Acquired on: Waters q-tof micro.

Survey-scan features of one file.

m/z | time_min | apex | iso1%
1024.866 | 7.99 | 2.1e3 | 49
857.761 | 7.99 | 1.5e3 | -
817.669 | 8.00 | 6.5e3 | 48
826.769 | 8.00 | 1.9e3 | -
551.504 | 8.00 | 2.2e3 | 32
898.714 | 8.00 | 1.8e3 | -
908.822 | 8.00 | 1.4e3 | -
872.713 | 8.01 | 2.2e3 | 35
981.789 | 8.01 | 2.1e3 | 73
239.149 | 8.01 | 1.4e3 | -
693.635 | 8.01 | 2.6e3 | -
551.498 | 8.01 | 1.6e3 | 44
908.764 | 8.02 | 1.5e3 | -
697.586 | 8.02 | 1.4e3 | 68
693.646 | 8.02 | 2.1e3 | -
929.835 | 8.03 | 7.8e3 | -
692.633 | 8.03 | 4.5e3 | -
899.799 | 8.03 | 1.9e3 | -
898.774 | 8.03 | 1.6e3 | -
955.769 | 8.04 | 5.3e3 | -
971.748 | 8.04 | 3.9e3 | 87
970.852 | 8.04 | 3.1e3 | 64
790.561 | 8.04 | 2.0e3 | -
955.857 | 8.04 | 2.2e3 | -
929.748 | 8.04 | 3.4e3 | -
992.843 | 8.04 | 2.1e3 | -
956.779 | 8.05 | 3.9e3 | -
898.816 | 8.05 | 1.6e3 | -
945.731 | 8.05 | 3.6e3 | 68
930.758 | 8.05 | 2.8e3 | -
842.732 | 8.05 | 1.8e3 | -
723.604 | 8.06 | 2.2e3 | -
897.831 | 8.06 | 1.4e3 | -
718.650 | 8.06 | 7.1e3 | 52
865.800 | 8.06 | 2.3e3 | -
974.765 | 8.06 | 6.4e3 | -
993.858 | 8.06 | 5.7e3 | -
980.857 | 8.06 | 4.2e3 | -
739.577 | 8.06 | 1.8e3 | 39
930.831 | 8.07 | 4.8e3 | -
960.819 | 8.07 | 2.3e3 | -
816.716 | 8.07 | 2.0e3 | -
507.477 | 8.07 | 1.8e3 | 49
1064.894 | 8.07 | 1.7e3 | -
970.872 | 8.07 | 1.4e3 | -
806.760 | 8.07 | 1.4e3 | -
780.742 | 8.07 | 2.7e3 | 76
785.698 | 8.07 | 2.1e3 | 59
831.685 | 8.07 | 2.1e3 | -
994.860 | 8.08 | 4.0e3 | 40
982.875 | 8.08 | 1.6e3 | -
893.758 | 8.08 | 7.9e3 | 59
999.764 | 8.08 | 1.5e3 | -
828.706 | 8.08 | 1.5e3 | -
812.756 | 8.08 | 1.8e3 | -
832.777 | 8.08 | 1.5e3 | -
948.749 | 8.09 | 1.1e4 | -
909.732 | 8.09 | 7.1e3 | 45
481.462 | 8.09 | 4.1e3 | 35
759.686 | 8.09 | 2.6e3 | -
708.507 | 8.09 | 1.5e3 | -
920.767 | 8.09 | 1.4e3 | -
983.806 | 8.10 | 2.6e3 | 79
754.725 | 8.10 | 1.8e3 | -
883.716 | 8.10 | 1.1e4 | 60
999.775 | 8.10 | 2.9e3 | -
982.864 | 8.10 | 1.4e3 | -
978.848 | 8.10 | 7.8e3 | 80
842.728 | 8.10 | 5.0e3 | -
1019.869 | 8.10 | 1.5e3 | -
865.802 | 8.11 | 3.2e3 | 47
950.831 | 8.11 | 1.5e3 | -
1038.882 | 8.12 | 1.1e4 | 73
841.725 | 8.12 | 1.0e4 | -
857.700 | 8.12 | 6.8e3 | 61
843.728 | 8.12 | 2.5e3 | -
744.665 | 8.12 | 1.7e3 | -
1034.848 | 8.12 | 1.5e3 | 50
935.783 | 8.12 | 1.4e3 | -
1006.872 | 8.12 | 1.4e3 | -
914.814 | 8.13 | 8.0e3 | -
975.765 | 8.13 | 3.2e3 | -
708.512 | 8.13 | 1.4e3 | 63
810.753 | 8.13 | 1.1e4 | 55
973.761 | 8.13 | 9.5e3 | -
908.804 | 8.13 | 6.7e3 | 72
913.760 | 8.13 | 3.5e3 | -
984.809 | 8.13 | 1.9e3 | -
288.923 | 8.13 | 1.6e3 | -
815.707 | 8.13 | 4.3e3 | 39
980.858 | 8.13 | 4.3e3 | 56
880.743 | 8.13 | 3.8e3 | -
831.681 | 8.13 | 3.4e3 | -
865.791 | 8.13 | 2.3e3 | -
722.512 | 8.13 | 1.6e3 | 41
956.873 | 8.13 | 1.5e3 | -
929.735 | 8.14 | 2.5e3 | 70
935.819 | 8.14 | 1.4e3 | -
887.742 | 8.14 | 3.7e3 | -
910.816 | 8.14 | 2.9e3 | -
